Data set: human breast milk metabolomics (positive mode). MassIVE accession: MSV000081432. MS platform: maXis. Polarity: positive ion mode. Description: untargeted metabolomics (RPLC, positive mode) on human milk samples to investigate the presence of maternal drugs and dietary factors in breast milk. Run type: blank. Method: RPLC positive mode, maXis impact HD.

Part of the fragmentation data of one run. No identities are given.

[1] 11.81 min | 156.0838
#m/z|Int.
156.085|100
80.053|23
128.061|16
129.072|13
105.054|11
86.065|10
103.056|9
104.050|9
154.070|9
145.067|8

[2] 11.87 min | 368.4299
#m/z|Int.
368.431|100
163.001|16
90.978|14
167.079|13
324.322|13
231.103|11
223.096|11
359.822|11
137.132|11
265.147|10

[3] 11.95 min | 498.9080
#m/z|Int.
158.968|100
226.954|36
90.979|25
172.096|14
203.028|14
255.137|13
109.114|12
235.029|12
294.144|12
163.000|12

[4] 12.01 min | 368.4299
#m/z|Int.
368.430|100
162.999|16
327.233|14
324.328|13
135.005|13
234.131|10
279.168|10
148.986|9
150.102|9
163.997|8

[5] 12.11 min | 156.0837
#m/z|Int.
156.083|100
127.056|15
129.071|15
128.063|11
151.120|10
116.063|9
90.972|9
154.143|8
154.066|8
110.849|8

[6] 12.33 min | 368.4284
#m/z|Int.
368.429|100
162.998|19
327.238|18
172.097|16
366.112|16
287.215|11
227.040|11
135.006|10
184.980|10
95.088|10

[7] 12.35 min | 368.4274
#m/z|Int.
368.430|100
162.997|22
148.986|21
135.007|20
90.973|13
137.060|11
132.996|11
232.091|11
280.211|11
251.971|11

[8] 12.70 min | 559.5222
#m/z|Int.
559.522|100
148.985|5
365.111|4
515.319|4
252.972|4
226.952|3
110.038|3
285.013|3
90.979|3
109.105|3

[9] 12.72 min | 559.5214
#m/z|Int.
559.522|100
217.085|7
148.985|6
284.961|4
515.322|3
557.428|3
100.115|3
357.212|3
415.299|3
149.017|2

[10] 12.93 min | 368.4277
#m/z|Int.
368.427|100
163.001|31
135.004|16
330.843|15
187.122|14
237.112|14
298.120|13
165.008|12
280.150|12
95.090|11

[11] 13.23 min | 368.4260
#m/z|Int.
368.426|100
162.997|23
148.979|18
135.122|14
325.332|14
290.179|13
287.214|11
96.098|11
101.071|10
293.136|10

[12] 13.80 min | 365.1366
#m/z|Int.
158.967|100
90.978|58
226.950|48
163.000|45
362.280|29
135.007|29
297.093|28
301.091|28
351.142|28
260.109|27

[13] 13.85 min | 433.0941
#m/z|Int.
365.106|100
366.110|23
162.998|10
177.016|10
158.964|9
267.045|8
430.321|6
203.053|6
226.954|5
431.359|5

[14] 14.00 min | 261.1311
#m/z|Int.
261.131|100
161.097|32
189.091|20
183.092|20
206.119|20
123.048|19
179.106|17
217.162|17
245.160|14
220.172|14
